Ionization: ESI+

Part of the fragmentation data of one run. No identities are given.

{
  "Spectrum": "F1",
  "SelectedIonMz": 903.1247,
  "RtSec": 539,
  "ions": [[87.0460, 4], [215.1326, 3], [233.1749, 4], [736.9998, 4], [737.5122, 6], [738.0037, 5], [820.5323, 4], [824.5447, 6], [825.0355, 5], [899.0829, 3], [899.5923, 7], [899.6369, 7], [900.1470, 7], [900.5859, 8], [900.6868, 3], [901.1428, 6], [901.6128, 26], [903.1226, 100]]
}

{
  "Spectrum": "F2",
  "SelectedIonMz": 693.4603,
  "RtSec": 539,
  "ions": [[107.0124, 29], [109.1015, 37], [115.1137, 28], [117.0933, 27], [173.1504, 35], [175.1306, 47], [243.1757, 58], [307.2620, 35], [309.2672, 66], [331.2124, 32], [367.3548, 54], [609.7182, 31], [673.9785, 37], [690.4794, 36], [690.9813, 35], [691.1068, 31], [691.4964, 100], [691.5519, 50]]
}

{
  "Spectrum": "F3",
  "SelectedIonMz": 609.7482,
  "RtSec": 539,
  "ions": [[97.1011, 4], [117.0857, 4], [140.0246, 4], [195.1460, 5], [200.1234, 4], [215.1440, 4], [287.1431, 4], [299.1982, 5], [387.2260, 4], [392.0066, 4], [439.3931, 4], [489.2728, 4], [593.3114, 4], [606.4155, 5], [607.3999, 8], [607.4462, 15], [607.5282, 4], [609.7481, 100]]
}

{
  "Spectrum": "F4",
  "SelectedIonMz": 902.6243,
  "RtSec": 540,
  "ions": [[109.1010, 4], [261.1989, 3], [311.2910, 3], [371.7734, 3], [644.4230, 3], [802.5879, 3], [817.0468, 3], [898.6024, 4], [899.0623, 3], [899.1130, 6], [899.5939, 8], [899.6430, 8], [899.9623, 4], [900.0809, 5], [900.1451, 4], [900.5804, 8], [900.6501, 4], [902.6215, 100]]
}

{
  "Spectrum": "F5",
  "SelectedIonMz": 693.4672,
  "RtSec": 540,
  "ions": [[81.0295, 5], [109.1011, 8], [135.1170, 6], [173.1569, 11], [191.9008, 6], [214.1556, 7], [282.2753, 4], [307.2625, 7], [308.2758, 4], [309.2781, 12], [387.2721, 4], [393.2184, 5], [689.5217, 4], [690.4452, 4], [690.9827, 7], [691.4410, 6], [691.4924, 9], [693.4689, 100]]
}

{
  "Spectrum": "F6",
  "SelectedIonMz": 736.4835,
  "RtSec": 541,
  "ions": [[108.0849, 8], [140.0682, 8], [177.1168, 9], [307.2662, 9], [309.2803, 22], [323.2741, 11], [395.3566, 8], [399.3197, 7], [698.9910, 8], [699.4690, 8], [717.4947, 7], [733.0073, 7], [733.5098, 10], [734.0067, 10], [734.0842, 11], [734.4408, 7], [734.4973, 20], [736.4827, 100]]
}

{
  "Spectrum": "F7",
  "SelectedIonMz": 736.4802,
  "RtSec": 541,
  "ions": [[279.2360, 7], [283.1801, 6], [308.3063, 8], [309.2801, 16], [310.2814, 7], [323.2636, 12], [325.2765, 7], [563.4636, 7], [671.4183, 7], [717.5011, 9], [732.4931, 8], [733.4609, 13], [733.5109, 17], [733.5998, 8], [734.4644, 9], [734.5124, 16], [734.5647, 13], [736.4845, 100]]
}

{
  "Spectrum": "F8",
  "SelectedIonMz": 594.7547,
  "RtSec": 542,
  "ions": [[108.0888, 10], [117.0922, 31], [166.1281, 14], [175.1304, 12], [186.1315, 7], [201.1624, 7], [233.1780, 9], [300.6888, 8], [310.3145, 12], [329.3125, 8], [410.3061, 8], [411.3635, 100], [497.3381, 8], [505.3449, 9], [545.3630, 9], [589.6325, 8], [591.4064, 10], [592.4042, 14]]
}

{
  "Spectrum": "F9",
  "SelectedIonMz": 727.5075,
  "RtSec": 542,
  "ions": [[95.0844, 9], [107.0936, 4], [214.1529, 4], [243.1907, 4], [272.1896, 5], [309.2795, 8], [311.2627, 5], [323.2586, 13], [621.7502, 4], [708.5349, 5], [723.4717, 7], [724.4797, 15], [724.5272, 10], [724.6422, 4], [725.2267, 4], [725.4991, 24], [725.9857, 15], [727.5078, 100]]
}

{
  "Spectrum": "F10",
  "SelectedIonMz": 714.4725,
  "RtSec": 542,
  "ions": [[101.0938, 12], [115.1124, 17], [117.0890, 10], [175.1391, 14], [301.2159, 8], [307.2696, 11], [309.2802, 9], [323.2542, 7], [625.3123, 9], [710.6422, 6], [711.4146, 8], [711.4968, 16], [711.5241, 17], [711.9895, 8], [712.4644, 11], [712.5549, 7], [712.9705, 7], [714.4714, 100]]
}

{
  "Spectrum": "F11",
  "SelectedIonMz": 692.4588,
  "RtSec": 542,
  "ions": [[99.0659, 11], [99.0812, 9], [125.0782, 9], [166.1243, 9], [175.1381, 9], [195.1562, 12], [244.1630, 11], [389.2462, 14], [401.2923, 11], [453.3443, 14], [489.3395, 9], [499.4545, 9], [628.4297, 11], [642.7637, 9], [689.4805, 12], [689.9728, 12], [690.5011, 21], [692.4545, 100]]
}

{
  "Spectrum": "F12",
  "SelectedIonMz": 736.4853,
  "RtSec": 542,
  "ions": [[95.0919, 15], [283.1637, 10], [284.8149, 9], [288.1801, 8], [307.2694, 9], [308.2998, 17], [309.2250, 9], [309.2776, 25], [324.2571, 11], [512.2654, 10], [528.4103, 9], [679.1542, 10], [732.9793, 17], [733.5037, 25], [734.5615, 14], [734.8033, 11], [734.8408, 10], [736.4820, 100]]
}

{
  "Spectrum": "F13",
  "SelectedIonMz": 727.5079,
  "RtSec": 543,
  "ions": [[115.1102, 4], [173.1560, 6], [245.2323, 4], [283.1672, 4], [307.2659, 4], [309.2841, 8], [323.2638, 3], [662.4232, 4], [685.4404, 4], [698.4026, 5], [723.9801, 10], [724.4669, 11], [724.9917, 5], [725.4311, 4], [725.5125, 14], [725.8818, 4], [725.9916, 14], [727.5066, 100]]
}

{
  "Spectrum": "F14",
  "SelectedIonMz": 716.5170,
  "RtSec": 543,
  "ions": [[81.0294, 10], [115.1100, 9], [117.0887, 9], [173.1549, 21], [214.1541, 12], [231.1990, 12], [243.1741, 15], [249.1095, 14], [272.1968, 14], [301.2097, 10], [309.2836, 15], [371.2584, 11], [629.4426, 12], [713.0303, 11], [713.5219, 12], [714.4697, 100], [714.5830, 17], [714.9728, 97]]
}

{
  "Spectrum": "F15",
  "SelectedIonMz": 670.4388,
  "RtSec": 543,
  "ions": [[123.0429, 20], [214.1562, 18], [215.1533, 15], [263.2552, 17], [309.2808, 30], [310.2792, 15], [323.2661, 29], [395.2629, 20], [447.3042, 16], [529.3568, 17], [605.8915, 15], [635.0601, 19], [666.4565, 22], [667.3709, 20], [667.4528, 28], [668.4919, 22], [668.6579, 20], [670.4349, 100]]
}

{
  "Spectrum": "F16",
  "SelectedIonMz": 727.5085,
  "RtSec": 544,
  "ions": [[165.1137, 2], [173.1553, 2], [262.2500, 2], [272.2100, 2], [309.2805, 4], [311.2977, 3], [443.2715, 2], [630.4638, 2], [685.4474, 2], [692.9591, 2], [723.4794, 2], [723.9747, 4], [724.1339, 2], [724.4943, 3], [725.0293, 6], [725.2230, 2], [725.5217, 6], [727.5074, 100]]
}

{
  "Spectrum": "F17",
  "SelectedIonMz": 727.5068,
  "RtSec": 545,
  "ions": [[115.1129, 1], [117.0908, 3], [173.1718, 1], [175.1330, 2], [214.1603, 2], [279.2238, 1], [309.2830, 2], [685.4419, 2], [686.4432, 1], [708.5778, 1], [723.4962, 2], [723.9711, 2], [724.4710, 4], [724.5473, 2], [725.0310, 6], [725.5333, 5], [725.7147, 1], [727.5098, 100]]
}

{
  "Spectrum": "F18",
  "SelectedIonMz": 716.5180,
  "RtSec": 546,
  "ions": [[81.0323, 29], [115.1107, 64], [117.0908, 18], [173.1544, 49], [175.1313, 22], [185.1325, 60], [214.1568, 94], [231.1949, 20], [233.1743, 11], [243.1756, 52], [272.2001, 31], [272.7003, 15], [301.2161, 28], [311.2899, 13], [487.3199, 18], [713.9797, 12], [714.4713, 97], [714.9722, 100]]
}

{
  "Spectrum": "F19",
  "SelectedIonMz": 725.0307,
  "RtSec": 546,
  "ions": [[145.1001, 24], [166.1330, 21], [175.1305, 30], [262.2507, 27], [264.1696, 20], [283.2749, 24], [301.7287, 20], [335.2472, 21], [360.2654, 22], [561.3954, 20], [650.4639, 19], [692.9515, 19], [721.4998, 50], [722.4641, 40], [723.0146, 28], [723.4694, 66], [723.5262, 46], [725.0378, 100]]
}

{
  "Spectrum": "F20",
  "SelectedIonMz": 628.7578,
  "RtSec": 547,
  "ions": [[125.0948, 6], [153.0887, 6], [201.1545, 6], [243.1595, 6], [244.1653, 9], [245.1855, 11], [341.3231, 6], [371.2520, 5], [407.2857, 6], [408.2625, 6], [417.2977, 5], [429.2813, 6], [548.1976, 5], [624.8814, 5], [625.4765, 12], [626.4182, 9], [626.9536, 6], [628.7572, 100]]
}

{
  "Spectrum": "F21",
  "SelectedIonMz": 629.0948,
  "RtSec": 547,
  "ions": [[137.1094, 4], [157.0907, 4], [190.9025, 6], [228.1469, 4], [233.1811, 4], [244.1671, 5], [305.8628, 4], [325.2787, 4], [445.2722, 4], [483.3635, 4], [622.4480, 4], [625.6439, 4], [626.4241, 10], [626.9198, 14], [627.3646, 4], [627.4186, 20], [627.5384, 4], [629.0933, 100]]
}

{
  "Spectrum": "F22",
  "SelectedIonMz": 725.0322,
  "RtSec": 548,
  "ions": [[77.0610, 27], [115.1117, 55], [162.1097, 27], [243.1794, 42], [255.1555, 30], [357.2310, 33], [671.6752, 27], [674.8135, 26], [685.4312, 24], [708.5656, 25], [721.4121, 26], [721.4783, 49], [721.5377, 35], [721.9669, 53], [722.4796, 67], [722.9709, 76], [723.4944, 100], [725.0266, 87]]
}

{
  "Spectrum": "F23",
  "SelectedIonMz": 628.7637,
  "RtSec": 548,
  "ions": [[81.0325, 7], [117.0908, 6], [163.0666, 4], [185.1129, 4], [190.9052, 8], [197.1109, 4], [206.1393, 4], [215.1475, 4], [233.1821, 4], [262.8602, 4], [273.1924, 8], [496.3272, 4], [606.4382, 5], [614.5752, 4], [620.1814, 4], [626.4264, 18], [626.9250, 16], [628.7604, 100]]
}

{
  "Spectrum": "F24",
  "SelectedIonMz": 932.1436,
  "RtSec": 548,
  "ions": [[99.0807, 4], [123.0403, 4], [273.6952, 4], [302.2098, 4], [717.4897, 3], [763.5595, 4], [857.4457, 4], [874.9119, 3], [879.2453, 4], [927.6909, 4], [928.2859, 4], [929.0423, 3], [929.1658, 4], [929.6030, 4], [929.6629, 9], [930.0930, 5], [930.6268, 17], [932.1450, 100]]
}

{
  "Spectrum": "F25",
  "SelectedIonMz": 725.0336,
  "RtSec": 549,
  "ions": [[81.0329, 27], [214.1621, 19], [262.2527, 17], [269.2301, 18], [309.2766, 20], [371.2469, 26], [441.2598, 19], [489.3477, 33], [504.3694, 20], [528.5351, 19], [592.3588, 30], [686.6625, 24], [702.7936, 16], [721.4849, 39], [721.9577, 24], [722.9826, 19], [723.4757, 100], [723.5331, 31]]
}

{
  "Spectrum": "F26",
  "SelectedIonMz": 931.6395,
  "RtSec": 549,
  "ions": [[201.1673, 4], [309.2805, 7], [373.2019, 5], [680.4641, 6], [790.0525, 5], [844.0661, 6], [844.5446, 6], [845.0600, 7], [847.5534, 13], [848.5472, 5], [873.5653, 5], [923.9973, 5], [927.6960, 8], [928.1103, 5], [928.6529, 12], [929.6152, 10], [929.7036, 12], [931.6428, 100]]
}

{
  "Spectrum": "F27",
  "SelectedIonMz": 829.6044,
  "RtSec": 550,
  "ions": [[117.0897, 11], [214.1194, 10], [307.2662, 18], [309.2767, 19], [311.2920, 10], [619.4530, 9], [748.4883, 12], [825.4894, 11], [825.5452, 17], [825.5945, 20], [826.0566, 40], [826.5454, 39], [827.0353, 16], [827.0804, 14], [827.5359, 15], [827.6034, 11], [828.0520, 14], [829.6058, 100]]
}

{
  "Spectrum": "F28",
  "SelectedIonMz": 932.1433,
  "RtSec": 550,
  "ions": [[302.7051, 4], [309.2826, 6], [555.3928, 4], [645.4440, 4], [728.5020, 6], [847.5681, 8], [848.0483, 10], [848.5686, 7], [849.0502, 6], [849.5466, 5], [927.6578, 4], [928.5833, 9], [928.6622, 9], [929.1601, 8], [929.6129, 12], [930.0929, 4], [930.6251, 18], [932.1465, 100]]
}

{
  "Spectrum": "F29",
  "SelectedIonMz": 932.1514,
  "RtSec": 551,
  "ions": [[233.1780, 6], [309.2854, 7], [727.9760, 5], [844.5439, 5], [847.5613, 17], [848.0557, 5], [848.5714, 8], [851.5451, 6], [927.6632, 5], [928.0703, 6], [928.6190, 6], [928.6815, 8], [929.1653, 5], [929.4877, 5], [929.6608, 14], [930.1908, 5], [930.6395, 15], [932.1437, 100]]
}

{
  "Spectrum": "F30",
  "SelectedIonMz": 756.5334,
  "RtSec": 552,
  "ions": [[79.0646, 11], [134.1039, 12], [135.1170, 10], [173.1536, 14], [226.9451, 13], [272.2063, 15], [305.1146, 11], [309.2784, 21], [475.2910, 14], [639.4152, 11], [674.4449, 10], [753.4601, 15], [753.5311, 18], [753.5977, 15], [753.7729, 13], [754.5270, 31], [754.6013, 11], [756.5314, 100]]
}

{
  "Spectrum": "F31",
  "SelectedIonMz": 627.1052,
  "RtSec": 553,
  "ions": [[89.0641, 8], [99.0739, 7], [233.1745, 10], [247.8331, 10], [267.1807, 8], [389.2563, 8], [413.3429, 9], [414.9797, 10], [505.3345, 10], [538.3769, 8], [585.4509, 7], [586.5695, 8], [622.9845, 12], [624.0334, 100], [624.4882, 8], [625.0312, 8], [625.3349, 15], [625.4917, 12]]
}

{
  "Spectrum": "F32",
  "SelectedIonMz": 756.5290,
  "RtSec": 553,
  "ions": [[115.1225, 4], [127.0790, 3], [309.2799, 3], [344.8922, 4], [411.3632, 3], [564.6287, 4], [661.6586, 4], [706.1345, 3], [752.5403, 5], [753.0372, 4], [753.1550, 4], [753.4130, 4], [753.5851, 7], [753.9997, 6], [754.0464, 9], [754.5232, 8], [754.6355, 4], [756.5310, 100]]
}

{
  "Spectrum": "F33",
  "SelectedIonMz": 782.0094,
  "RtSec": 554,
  "ions": [[81.0727, 15], [97.1000, 14], [108.0823, 13], [133.0847, 14], [137.1284, 14], [205.0831, 13], [241.2443, 16], [307.2650, 16], [309.2838, 13], [311.2968, 28], [501.2752, 16], [728.5159, 15], [778.5363, 16], [779.0140, 32], [779.5133, 20], [780.0374, 23], [780.5077, 42], [782.0198, 100]]
}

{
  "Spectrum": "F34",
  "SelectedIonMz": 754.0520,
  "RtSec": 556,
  "ions": [[99.0799, 27], [118.0975, 32], [214.1603, 41], [308.2618, 31], [309.2683, 41], [311.2996, 44], [445.3174, 47], [458.3144, 27], [643.4344, 38], [712.2304, 30], [713.5569, 30], [720.4917, 28], [728.9904, 28], [733.5452, 30], [751.4963, 34], [751.5743, 29], [752.0073, 71], [754.0476, 100]]
}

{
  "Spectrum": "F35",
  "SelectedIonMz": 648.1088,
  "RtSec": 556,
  "ions": [[81.0326, 7], [89.0605, 10], [137.0980, 7], [173.0799, 7], [215.1452, 9], [220.0263, 10], [264.2058, 7], [275.0131, 7], [283.2772, 8], [328.1909, 7], [368.3572, 9], [391.2861, 7], [408.3243, 7], [481.1731, 7], [645.3084, 8], [645.4625, 13], [646.4587, 23], [648.1005, 100]]
}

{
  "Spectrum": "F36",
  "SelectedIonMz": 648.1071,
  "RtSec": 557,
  "ions": [[99.0810, 9], [223.1013, 5], [244.1669, 13], [284.8011, 5], [309.2899, 7], [415.2946, 8], [467.8004, 7], [503.3126, 5], [507.2971, 6], [533.3375, 6], [560.7391, 6], [598.9003, 6], [633.1553, 8], [633.8621, 7], [644.9407, 11], [645.0103, 6], [645.4665, 10], [648.1076, 100]]
}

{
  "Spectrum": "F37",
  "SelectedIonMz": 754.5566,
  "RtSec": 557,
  "ions": [[133.0850, 34], [150.1351, 33], [188.1038, 32], [301.7187, 30], [389.2464, 27], [389.2865, 32], [497.3366, 32], [655.6703, 29], [749.1924, 30], [751.0143, 44], [751.5148, 35], [751.8578, 27], [751.9804, 36], [752.0199, 42], [752.4245, 43], [752.4984, 43], [753.0408, 30], [754.5558, 100]]
}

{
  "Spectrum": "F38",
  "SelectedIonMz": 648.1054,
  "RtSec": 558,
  "ions": [[117.0892, 7], [123.0497, 7], [177.1073, 5], [185.1139, 9], [211.0992, 7], [225.1927, 5], [310.7659, 5], [323.2002, 6], [640.7911, 5], [642.5802, 6], [644.4398, 10], [644.9540, 6], [645.3904, 8], [645.5029, 6], [645.9590, 14], [646.4028, 6], [646.4504, 8], [648.1074, 100]]
}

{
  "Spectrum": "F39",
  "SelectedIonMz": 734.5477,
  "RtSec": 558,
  "ions": [[102.1014, 30], [115.1157, 54], [117.0906, 90], [117.9528, 28], [173.1538, 72], [175.1322, 67], [233.1738, 55], [309.2731, 62], [353.3144, 36], [420.2755, 39], [436.1571, 29], [487.3288, 29], [563.4272, 29], [695.4970, 48], [731.4871, 75], [731.5352, 100], [731.8262, 46], [732.4269, 38]]
}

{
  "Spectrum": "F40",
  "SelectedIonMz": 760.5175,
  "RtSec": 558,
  "ions": [[756.5296, 56], [757.0301, 100], [757.5338, 42], [757.6087, 3], [758.0344, 22], [758.5344, 9], [758.9984, 3], [760.5145, 10]]
}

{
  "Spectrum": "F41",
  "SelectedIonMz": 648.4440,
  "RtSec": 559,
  "ions": [[100.0818, 46], [101.0672, 44], [117.0937, 60], [163.1496, 47], [175.1330, 50], [186.1255, 61], [228.8159, 46], [271.8336, 47], [301.9938, 51], [379.2476, 51], [389.2487, 56], [391.2628, 44], [585.0650, 65], [644.9465, 76], [645.4521, 78], [645.5030, 100], [645.9424, 64], [646.4308, 72]]
}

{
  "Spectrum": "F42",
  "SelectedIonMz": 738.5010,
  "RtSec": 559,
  "ions": [[101.0987, 15], [117.0893, 36], [118.0896, 13], [175.1334, 21], [231.1967, 14], [233.1775, 25], [282.2792, 12], [293.1992, 16], [405.2214, 12], [651.1242, 13], [692.9886, 15], [734.5676, 15], [735.5438, 24], [736.0308, 24], [736.4758, 20], [736.5496, 13], [736.9769, 21], [738.5010, 100]]
}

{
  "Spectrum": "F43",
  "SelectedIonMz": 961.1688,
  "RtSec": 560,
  "ions": [[198.1020, 8], [265.2123, 8], [271.1495, 10], [309.2907, 11], [311.2895, 9], [639.8424, 9], [662.8120, 8], [726.4767, 7], [874.5738, 8], [876.3829, 7], [879.7875, 8], [956.6293, 8], [957.6085, 9], [958.6470, 18], [958.7292, 15], [959.1525, 11], [959.6603, 41], [961.1669, 100]]
}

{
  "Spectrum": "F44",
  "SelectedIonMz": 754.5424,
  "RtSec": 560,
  "ions": [[115.1112, 77], [173.1520, 70], [193.1179, 55], [213.0316, 53], [214.1580, 58], [253.1417, 53], [258.1464, 52], [307.2624, 55], [311.2964, 100], [485.3152, 53], [497.3628, 63], [602.4396, 53], [724.0518, 55], [750.9848, 67], [751.8193, 58], [752.0099, 68], [752.4780, 73], [754.5394, 98]]
}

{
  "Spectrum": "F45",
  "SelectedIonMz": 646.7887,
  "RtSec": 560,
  "ions": [[107.0844, 51], [179.0715, 49], [205.2078, 62], [244.1554, 49], [245.1727, 55], [267.1738, 75], [329.1655, 62], [330.2236, 75], [331.2161, 62], [389.2498, 74], [438.2717, 60], [471.3563, 53], [614.0844, 75], [621.4078, 51], [644.4373, 64], [644.4750, 79], [644.9564, 100], [645.2128, 51]]
}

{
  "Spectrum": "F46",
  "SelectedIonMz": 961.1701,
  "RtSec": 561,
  "ions": [[117.0964, 4], [243.1676, 5], [323.2571, 5], [406.3145, 3], [508.3906, 3], [517.3475, 3], [739.4164, 3], [858.1082, 3], [919.0790, 4], [938.9120, 5], [940.5189, 3], [944.8173, 3], [956.7030, 3], [957.6752, 9], [958.6498, 8], [958.7041, 10], [959.6495, 15], [961.1667, 100]]
}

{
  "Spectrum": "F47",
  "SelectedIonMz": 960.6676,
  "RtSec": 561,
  "ions": [[129.9323, 4], [670.0012, 4], [780.3236, 4], [785.5422, 6], [856.2742, 5], [873.0629, 4], [873.5586, 4], [874.1169, 5], [874.5621, 5], [878.5423, 5], [947.8879, 4], [956.6283, 4], [957.2110, 4], [957.4710, 5], [957.6785, 4], [957.7455, 6], [958.6829, 8], [960.6639, 100]]
}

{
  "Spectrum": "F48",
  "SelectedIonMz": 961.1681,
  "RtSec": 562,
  "ions": [[236.1333, 4], [325.2719, 4], [623.3036, 6], [813.0156, 4], [824.0498, 4], [873.0540, 6], [907.5795, 4], [957.1273, 5], [957.6225, 4], [957.7228, 5], [958.1943, 6], [958.6282, 9], [958.7213, 4], [959.0945, 5], [959.1460, 5], [959.2065, 5], [959.6559, 13], [961.1704, 100]]
}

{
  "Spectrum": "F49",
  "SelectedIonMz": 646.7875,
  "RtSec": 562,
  "ions": [[111.0393, 63], [137.1094, 72], [176.1336, 57], [212.1498, 50], [265.2713, 72], [283.2869, 60], [331.2065, 47], [380.7366, 48], [387.2440, 62], [393.2805, 50], [447.2876, 47], [469.2347, 50], [583.3775, 100], [586.5394, 50], [628.3842, 58], [643.4434, 48], [644.4709, 73], [644.9453, 97]]
}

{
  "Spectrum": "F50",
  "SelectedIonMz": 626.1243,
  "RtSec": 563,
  "ions": [[175.1324, 8], [190.9006, 3], [245.9388, 5], [269.9317, 3], [285.9534, 5], [331.9559, 4], [351.9631, 3], [393.9639, 4], [394.9746, 4], [413.9672, 3], [476.9935, 3], [477.9961, 4], [541.0096, 5], [622.0372, 12], [623.0309, 100], [624.0321, 16], [624.1027, 3]]
}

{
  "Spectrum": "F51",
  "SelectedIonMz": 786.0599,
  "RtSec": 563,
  "ions": [[117.0918, 11], [149.0996, 8], [199.1314, 9], [264.2542, 9], [309.2818, 8], [370.2697, 10], [615.4244, 10], [782.0171, 23], [782.5305, 60], [782.6985, 10], [782.8038, 30], [783.0262, 30], [783.0646, 23], [783.5190, 25], [784.0440, 18], [784.5126, 16], [784.5579, 22], [786.0506, 100]]
}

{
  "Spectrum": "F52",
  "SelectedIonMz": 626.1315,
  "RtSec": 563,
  "ions": [[117.0894, 6], [137.1090, 4], [232.9281, 4], [243.9384, 12], [245.9381, 6], [287.9455, 6], [289.9417, 4], [311.9419, 4], [393.9724, 6], [419.1916, 3], [457.9967, 4], [475.9919, 3], [541.0070, 7], [559.0302, 4], [622.0349, 11], [623.0321, 100], [623.4162, 4], [624.0359, 25]]
}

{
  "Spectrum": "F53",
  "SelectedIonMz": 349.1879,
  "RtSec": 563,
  "ions": [[189.0066, 3], [203.0491, 3], [229.0734, 4], [230.0809, 3], [269.2150, 4], [276.1671, 3], [333.1512, 4], [335.1506, 6], [347.1622, 4], [347.2182, 3], [349.1859, 100]]
}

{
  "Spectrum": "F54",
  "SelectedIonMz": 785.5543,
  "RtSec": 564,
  "ions": [[175.1301, 10], [311.3000, 6], [319.2192, 6], [512.2966, 7], [524.0460, 6], [781.5374, 13], [781.9601, 6], [782.0247, 24], [782.2092, 6], [782.2898, 24], [782.5338, 20], [782.7925, 8], [783.0411, 17], [783.5323, 24], [783.5765, 17], [783.6270, 5], [784.0291, 12], [785.5507, 100]]
}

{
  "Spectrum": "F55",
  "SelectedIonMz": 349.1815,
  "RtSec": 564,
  "ions": [[97.1023, 4], [119.0885, 6], [123.0565, 4], [125.0972, 4], [148.0507, 5], [204.1055, 5], [224.0333, 3], [283.8932, 3], [305.2752, 4], [331.2757, 4], [347.1697, 6], [349.1844, 100]]
}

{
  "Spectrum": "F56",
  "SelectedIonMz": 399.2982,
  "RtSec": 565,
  "ions": [[101.0703, 56], [113.0670, 83], [115.9643, 58], [125.0923, 53], [131.0831, 67], [149.9867, 61], [156.1143, 61], [158.9578, 83], [217.1969, 72], [253.2192, 56], [267.1281, 67], [323.9135, 86], [327.2238, 56], [331.9517, 56], [373.9452, 92], [380.3350, 61], [383.4034, 97], [397.2997, 100]]
}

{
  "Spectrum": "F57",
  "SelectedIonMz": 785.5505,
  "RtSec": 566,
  "ions": [[95.0886, 2], [117.0936, 2], [173.1513, 4], [235.1605, 3], [272.1918, 2], [331.2324, 2], [742.2078, 2], [756.5328, 2], [781.5748, 3], [781.8444, 2], [782.0295, 7], [782.2917, 3], [782.5355, 9], [782.7855, 2], [783.0226, 4], [783.0720, 5], [783.5614, 7], [785.5508, 100]]
}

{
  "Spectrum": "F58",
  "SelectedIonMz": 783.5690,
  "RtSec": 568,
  "ions": [[117.0903, 31], [166.1380, 32], [215.1476, 35], [285.1300, 34], [337.2257, 35], [519.3115, 33], [529.3420, 31], [757.3653, 35], [779.5136, 39], [779.5979, 35], [780.5860, 37], [781.0045, 68], [781.4666, 49], [781.5250, 100], [781.6320, 45], [781.8593, 30], [782.0176, 45], [783.5754, 56]]
}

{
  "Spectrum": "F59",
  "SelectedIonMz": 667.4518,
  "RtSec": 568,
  "ions": [[115.9582, 8], [117.0973, 8], [159.1370, 9], [181.1092, 6], [196.1321, 7], [203.1859, 7], [207.1309, 6], [240.1606, 7], [333.1882, 7], [335.1843, 7], [447.2973, 9], [627.4944, 7], [635.9765, 6], [664.4797, 10], [665.4390, 16], [665.5280, 7], [665.5648, 12], [667.4515, 100]]
}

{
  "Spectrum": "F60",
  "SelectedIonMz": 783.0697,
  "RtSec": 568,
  "ions": [[101.0754, 23], [173.1535, 49], [175.1264, 32], [176.1359, 24], [231.1975, 24], [272.1975, 37], [312.2274, 25], [730.1581, 22], [740.2366, 22], [747.8159, 24], [749.1234, 23], [779.5256, 29], [779.6050, 35], [780.2744, 40], [780.5201, 24], [780.5762, 27], [781.5276, 100], [783.0646, 73]]
}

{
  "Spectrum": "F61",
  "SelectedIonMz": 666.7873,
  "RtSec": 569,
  "ions": [[101.0740, 25], [103.0783, 24], [117.0886, 27], [228.1424, 24], [247.8287, 27], [251.0322, 25], [267.1626, 27], [302.9567, 23], [311.2932, 24], [407.2842, 23], [456.3031, 24], [458.3033, 30], [459.4791, 28], [587.4210, 24], [663.4597, 32], [663.5140, 43], [664.4686, 35], [666.7863, 100]]
}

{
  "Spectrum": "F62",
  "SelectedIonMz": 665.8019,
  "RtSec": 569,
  "ions": [[117.0885, 43], [186.1226, 100], [244.1677, 49], [274.1755, 81], [287.1403, 38], [400.7733, 46], [495.2600, 68], [496.3329, 47], [497.3961, 41], [561.3383, 43], [647.3756, 46], [648.6069, 57], [655.0547, 47], [656.5475, 60], [660.4525, 43], [662.3882, 43], [663.4058, 51], [663.4875, 97]]
}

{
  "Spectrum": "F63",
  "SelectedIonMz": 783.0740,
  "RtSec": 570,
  "ions": [[116.1098, 36], [117.0895, 56], [159.1425, 40], [173.1590, 60], [191.1039, 57], [215.1462, 40], [234.8342, 39], [291.2213, 45], [613.3813, 45], [667.4168, 51], [699.4813, 40], [778.0200, 36], [779.5226, 100], [779.9965, 39], [780.4962, 47], [780.5528, 86], [781.2225, 48], [781.5302, 52]]
}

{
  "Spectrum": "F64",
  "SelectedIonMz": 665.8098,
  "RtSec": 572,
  "ions": [[117.0918, 52], [186.1269, 52], [231.9818, 45], [250.2489, 45], [303.2064, 52], [427.2745, 52], [554.8765, 69], [561.3605, 58], [607.3978, 65], [611.3968, 48], [612.4393, 58], [660.8497, 48], [663.2000, 79], [663.3340, 100], [663.3749, 81], [663.4506, 61], [663.4948, 61], [663.9555, 73]]
}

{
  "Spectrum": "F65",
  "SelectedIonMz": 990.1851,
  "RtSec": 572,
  "ions": [[121.0634, 9], [313.2166, 11], [324.2608, 9], [438.2378, 11], [526.3848, 10], [657.0102, 10], [793.1296, 9], [794.4934, 15], [824.0073, 8], [824.5419, 10], [906.0786, 10], [936.2152, 9], [975.9292, 11], [987.1615, 9], [987.6387, 11], [987.7137, 9], [988.6627, 12], [990.1903, 100]]
}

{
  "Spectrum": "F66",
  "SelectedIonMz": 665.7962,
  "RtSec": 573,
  "ions": [[157.0756, 62], [185.1162, 70], [247.8320, 68], [302.8261, 64], [305.8734, 74], [306.2060, 70], [332.2255, 64], [344.2862, 64], [383.1436, 100], [438.2917, 68], [494.0051, 68], [495.2611, 91], [506.3379, 64], [551.3359, 70], [562.3640, 70], [652.0001, 74], [663.4091, 81], [663.9500, 72]]
}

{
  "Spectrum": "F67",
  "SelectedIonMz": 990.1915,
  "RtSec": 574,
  "ions": [[173.0793, 7], [300.0896, 7], [308.1491, 7], [320.2161, 9], [385.7066, 7], [577.7531, 8], [640.6152, 8], [751.2189, 6], [753.5219, 6], [755.5227, 7], [890.9305, 8], [933.9713, 7], [934.9816, 8], [941.6487, 7], [965.9697, 7], [987.7050, 15], [988.6716, 23], [990.1887, 100]]
}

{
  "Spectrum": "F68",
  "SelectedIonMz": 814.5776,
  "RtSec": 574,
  "ions": [[117.0899, 14], [213.0765, 13], [448.1230, 11], [467.3051, 11], [503.8346, 12], [582.3793, 11], [603.4052, 12], [729.4852, 11], [796.0339, 11], [797.1811, 12], [810.5595, 13], [811.5459, 25], [811.8245, 18], [811.9754, 11], [812.0183, 12], [812.4270, 14], [812.5142, 13], [814.5757, 100]]
}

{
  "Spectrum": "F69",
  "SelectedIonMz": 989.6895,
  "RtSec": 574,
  "ions": [[123.0388, 9], [273.1981, 8], [310.2805, 9], [361.3127, 10], [563.8545, 9], [737.9245, 8], [817.0430, 9], [821.6216, 8], [880.6497, 8], [904.1190, 8], [904.6039, 8], [905.1172, 8], [981.3156, 8], [985.2054, 10], [987.1903, 10], [987.5873, 8], [988.1824, 8], [989.6841, 100]]
}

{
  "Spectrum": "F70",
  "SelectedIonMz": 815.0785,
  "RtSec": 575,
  "ions": [[87.0457, 9], [117.0863, 8], [299.0143, 9], [419.2143, 10], [447.2924, 11], [526.3748, 10], [531.9020, 9], [612.4022, 9], [727.4905, 10], [727.9833, 8], [811.0507, 13], [811.3165, 12], [811.5490, 25], [811.6838, 13], [812.0818, 19], [813.1421, 9], [813.5117, 17], [815.0771, 100]]
}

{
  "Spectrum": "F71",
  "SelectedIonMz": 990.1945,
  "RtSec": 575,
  "ions": [[227.1982, 14], [362.0061, 11], [823.0796, 12], [855.6113, 12], [864.7888, 11], [889.5507, 12], [903.5859, 12], [911.6330, 12], [919.4496, 13], [932.6384, 13], [934.0073, 13], [934.6454, 11], [938.9771, 11], [953.5841, 17], [986.6622, 14], [988.1912, 14], [988.6666, 30], [990.1841, 100]]
}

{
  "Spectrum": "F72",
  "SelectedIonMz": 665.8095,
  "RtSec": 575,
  "ions": [[117.0873, 61], [174.0764, 68], [222.1418, 50], [235.0948, 47], [246.1475, 45], [285.8458, 52], [305.8732, 50], [325.2261, 61], [389.2512, 65], [453.9572, 56], [463.2469, 59], [498.2885, 64], [646.6086, 53], [662.0944, 67], [662.4407, 47], [662.7714, 50], [663.4710, 100]]
}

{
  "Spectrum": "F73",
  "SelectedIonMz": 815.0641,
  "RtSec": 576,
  "ions": [[307.2653, 7], [337.1768, 7], [381.1853, 7], [503.3159, 9], [577.3862, 7], [736.9896, 7], [762.9925, 7], [783.3001, 7], [811.3093, 12], [811.5603, 37], [812.0446, 7], [812.1068, 13], [812.5261, 10], [812.6019, 15], [813.0449, 13], [813.4420, 7], [813.5483, 17], [815.0688, 100]]
}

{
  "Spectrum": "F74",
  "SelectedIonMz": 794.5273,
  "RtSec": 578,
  "ions": [[117.0917, 33], [173.1426, 12], [175.1310, 13], [233.1689, 19], [351.9952, 12], [414.2787, 12], [427.2859, 12], [583.8979, 26], [624.4546, 15], [761.5200, 13], [790.5732, 38], [790.8853, 19], [791.0215, 14], [791.0815, 35], [791.5291, 24], [791.5803, 34], [792.0064, 15], [794.5292, 100]]
}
